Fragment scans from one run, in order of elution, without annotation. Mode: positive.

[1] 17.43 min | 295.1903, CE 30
100.9672	999
123.0803	917
163.8072	698

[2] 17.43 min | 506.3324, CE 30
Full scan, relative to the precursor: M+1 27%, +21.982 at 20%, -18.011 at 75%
88.1118	999
76.8405	298
139.3597	295
99.0439	278
349.9474	275
70.3336	270
247.3995	263
94.5115	248
65.1068	241
68.3811	240

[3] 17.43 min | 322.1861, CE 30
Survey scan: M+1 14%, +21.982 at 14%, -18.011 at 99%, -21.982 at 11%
96.1331	999
104.0286	976
92.0037	785
190.7704	753

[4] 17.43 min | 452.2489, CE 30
239.1495	999
133.0859	833
89.0593	770
160.1925	504
332.0212	503
215.8079	454

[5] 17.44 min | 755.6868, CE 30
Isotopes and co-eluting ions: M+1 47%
113.0596	999
123.9908	581
283.1852	560
718.0687	559

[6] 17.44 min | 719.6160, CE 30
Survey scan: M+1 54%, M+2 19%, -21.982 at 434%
719.6160	999
79.9575	46
517.0112	25
407.2788	22

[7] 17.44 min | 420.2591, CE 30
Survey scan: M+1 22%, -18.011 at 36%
88.1120	999
59.0603	646
56.6505	618
70.3678	521
360.5562	462
74.5120	459
149.2472	456
93.6756	448

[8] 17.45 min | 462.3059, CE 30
97.1011	999
88.1119	971
71.0854	592
83.0853	544
69.0700	498
102.1279	428
111.1170	428
57.0697	410
59.0604	335
109.8764	310
118.8859	269

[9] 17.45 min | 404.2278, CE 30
88.1120	999
66.0254	219
101.0597	215
159.8559	205

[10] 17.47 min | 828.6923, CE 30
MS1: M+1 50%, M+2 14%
184.0736	999
460.4717	274
717.1996	268
487.5658	222

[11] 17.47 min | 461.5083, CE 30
59.0605	999
97.1012	642
57.0697	628
111.1168	565
85.1011	545
88.1117	531
83.0854	437
71.0855	415
69.0701	385
119.0859	355
102.1284	345
159.0656	302
387.1674	269

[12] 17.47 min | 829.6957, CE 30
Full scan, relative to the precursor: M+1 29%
184.0732	999
184.0521	41

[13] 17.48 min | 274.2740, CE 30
274.2732	999
221.1169	143
239.1311	132
160.9579	122

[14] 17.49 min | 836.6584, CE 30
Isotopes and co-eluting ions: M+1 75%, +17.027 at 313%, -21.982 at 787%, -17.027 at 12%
836.6594	999
184.0730	136
92.9627	60
163.8484	35
810.4666	32
806.8172	31
155.8436	31
154.0232	28
218.1203	27
158.0964	27

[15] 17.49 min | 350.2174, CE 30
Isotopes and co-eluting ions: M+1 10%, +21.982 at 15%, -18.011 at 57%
266.0566	999
201.8942	986
79.0229	952
54.0309	829

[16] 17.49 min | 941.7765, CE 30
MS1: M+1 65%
158.0811	999
218.1025	531
295.9777	315
597.0989	272

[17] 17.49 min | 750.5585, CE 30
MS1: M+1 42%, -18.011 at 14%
88.1119	999

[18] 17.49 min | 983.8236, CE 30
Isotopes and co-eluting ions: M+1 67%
755.0907	999
481.0769	986
371.2451	815
118.0101	797
257.7349	785

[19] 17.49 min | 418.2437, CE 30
88.1119	999
102.1275	392
59.0607	293
54.0415	247

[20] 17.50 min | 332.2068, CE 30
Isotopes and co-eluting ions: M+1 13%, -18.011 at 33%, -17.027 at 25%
88.1120	999
64.2649	401
317.0848	383
89.8717	366
73.3250	364
101.7990	351

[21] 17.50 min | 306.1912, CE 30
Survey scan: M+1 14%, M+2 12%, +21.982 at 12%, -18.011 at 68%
88.7628	999
165.7688	994
55.6826	902
222.4014	899

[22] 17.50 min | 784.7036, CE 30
88.1120	999
184.0733	203
164.0083	131
120.9658	68

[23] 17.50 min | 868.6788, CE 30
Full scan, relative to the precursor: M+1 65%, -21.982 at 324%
868.6837	999
184.0731	471
184.0520	24

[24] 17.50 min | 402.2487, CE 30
88.1120	999
102.1274	649
59.0602	328
105.1793	227
127.3894	212

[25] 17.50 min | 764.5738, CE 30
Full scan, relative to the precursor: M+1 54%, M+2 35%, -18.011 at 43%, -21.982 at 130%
102.1276	999
622.5874	161
623.5940	151
98.8820	72

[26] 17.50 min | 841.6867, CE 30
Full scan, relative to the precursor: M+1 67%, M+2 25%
184.0741	999
128.1274	319
409.3704	310
661.2112	306

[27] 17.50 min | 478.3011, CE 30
88.1119	999
59.0602	65
102.8617	40

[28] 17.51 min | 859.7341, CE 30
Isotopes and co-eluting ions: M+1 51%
184.0734	999
462.6876	308
92.1167	293
362.8470	280
294.2390	264
95.9406	257

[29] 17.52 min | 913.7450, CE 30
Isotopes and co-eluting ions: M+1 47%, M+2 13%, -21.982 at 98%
158.0808	999
218.1037	394
317.8955	223
283.1928	221
856.5393	204
96.0013	196
102.9050	188

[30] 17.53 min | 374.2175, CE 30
88.1118	999
74.0964	440
262.0823	258
217.4098	243
59.1314	238
164.6532	228

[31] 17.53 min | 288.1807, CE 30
106.0862	999
88.0756	413
227.1995	196
235.2042	97

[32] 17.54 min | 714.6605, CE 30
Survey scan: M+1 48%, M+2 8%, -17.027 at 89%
113.0595	999
173.0816	459
88.1125	210
257.4926	184
200.5819	164

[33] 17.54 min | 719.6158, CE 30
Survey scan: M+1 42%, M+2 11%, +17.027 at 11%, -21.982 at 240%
719.6154	999
88.1116	71
686.5490	67
698.5691	67
226.0423	62
578.0208	60

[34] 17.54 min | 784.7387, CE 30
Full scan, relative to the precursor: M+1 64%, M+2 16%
88.1121	999
184.0738	907
164.0084	295
452.2854	294
222.8638	259
137.1736	254

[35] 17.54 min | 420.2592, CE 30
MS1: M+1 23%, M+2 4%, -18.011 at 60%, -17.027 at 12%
88.1121	999
59.0604	821
188.9436	517
105.9454	512
74.9183	507
97.0647	486
132.0966	450

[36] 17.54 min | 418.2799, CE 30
88.1121	999
102.1277	503
59.0602	346
74.0964	339
104.9927	272

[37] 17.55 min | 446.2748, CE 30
88.1119	999
102.1281	289
83.9638	140
108.0233	125

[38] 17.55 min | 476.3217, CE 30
88.1119	999
59.0605	496
102.1272	468
101.0595	395

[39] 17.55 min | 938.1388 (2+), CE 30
920.1506	999
919.6477	956
340.3217	916
920.6525	775
166.1593	436
1360.6179	280
285.1836	274
1078.3708	268

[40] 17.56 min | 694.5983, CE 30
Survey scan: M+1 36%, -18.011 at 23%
109.3338	999
76.4194	992
172.7867	952

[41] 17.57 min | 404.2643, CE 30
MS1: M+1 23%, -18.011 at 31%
88.1120	999
99.0434	203
74.4079	176
88.1733	172
88.1454	166
199.2683	165
88.6803	155

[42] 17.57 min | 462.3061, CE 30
88.1120	999
102.1278	919
59.0603	574
295.8162	373
65.0391	359
103.9684	329
57.0127	290

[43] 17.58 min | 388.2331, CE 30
88.1119	999
59.0602	155
63.1040	140
91.6865	122
144.2917	119

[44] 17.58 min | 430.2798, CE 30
88.1119	999
102.1277	412
271.1108	273
144.1815	232

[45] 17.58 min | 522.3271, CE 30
88.1120	999
59.0602	506
177.0461	400
212.8034	390
99.0437	378

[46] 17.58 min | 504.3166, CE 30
88.1120	999
248.8989	263
192.8205	249
205.7667	249
97.0922	231

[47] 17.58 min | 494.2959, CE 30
102.1276	999
88.1116	728
59.0604	514
137.1116	407

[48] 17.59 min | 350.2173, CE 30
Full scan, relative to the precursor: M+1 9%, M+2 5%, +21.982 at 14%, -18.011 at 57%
138.9765	999
71.3205	821
70.4196	797
88.3430	795
182.4260	748
145.5968	696

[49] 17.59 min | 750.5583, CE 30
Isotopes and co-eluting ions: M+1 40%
88.1119	999

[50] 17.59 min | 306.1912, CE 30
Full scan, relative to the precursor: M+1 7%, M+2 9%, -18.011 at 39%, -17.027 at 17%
113.0593	999
125.5455	690
114.5530	679
50.4768	662

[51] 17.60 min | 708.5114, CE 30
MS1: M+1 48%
551.3302	999
495.2641	956
607.3926	749
663.4556	322
557.6915	119
397.0189	112
110.1064	110
552.3367	103

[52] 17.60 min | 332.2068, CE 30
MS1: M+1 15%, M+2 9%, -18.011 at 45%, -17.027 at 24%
88.1120	999
147.4964	434
162.8175	433
136.2835	428
59.0807	405
73.7483	404

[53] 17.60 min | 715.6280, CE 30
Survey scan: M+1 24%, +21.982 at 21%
164.3832	999
194.5953	921
305.0087	826
221.8662	780

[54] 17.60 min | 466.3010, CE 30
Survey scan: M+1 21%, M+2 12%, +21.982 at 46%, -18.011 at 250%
88.1124	999
380.0932	926
353.8163	906
229.1772	858
391.1864	847

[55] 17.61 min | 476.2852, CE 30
88.1119	999
59.0601	293
104.5740	274
233.5378	266

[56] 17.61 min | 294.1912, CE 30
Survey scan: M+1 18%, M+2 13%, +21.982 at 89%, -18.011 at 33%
78.7181	999
169.2737	952
92.8067	886
63.9122	867
188.7552	864
278.0158	859

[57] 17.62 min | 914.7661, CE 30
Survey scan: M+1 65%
158.0818	999
184.0734	863
113.0599	749
417.9829	662
570.3387	639
123.1045	589
159.9044	561
187.7823	528

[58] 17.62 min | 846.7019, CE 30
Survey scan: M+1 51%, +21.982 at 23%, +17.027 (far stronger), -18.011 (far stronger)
184.0740	999
666.6400	654
778.8191	438
265.8060	400

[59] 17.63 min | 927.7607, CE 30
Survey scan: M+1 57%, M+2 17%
521.3765	999
292.2253	890
154.9207	859
119.2718	817
211.4454	781
155.5815	769

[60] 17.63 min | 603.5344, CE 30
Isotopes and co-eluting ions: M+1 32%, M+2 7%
603.5399	999
250.2527	883
251.2568	608
95.0853	600
81.0698	395
83.0855	353
135.1167	303
88.1119	293
97.1014	256
109.1006	253
417.8111	232
330.9859	232
121.1009	231

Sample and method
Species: Caenorhabditis elegans
Acquired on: Thermo Orbitrap ID-X Tribrid
This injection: genotype: osm-8(dr170) ptr-23(dr180) double mutant; time: day 1 adult; material: whole worms (day 1 adults); method: positive mode lipidomics, C18; medium: NGM plates with OP50, 51 mM NaCl; chromatography: Reversed phase; Thermo Accucore Vanquish C18+ UHPLC (100 x 2.1mm, 1.5um)
Study: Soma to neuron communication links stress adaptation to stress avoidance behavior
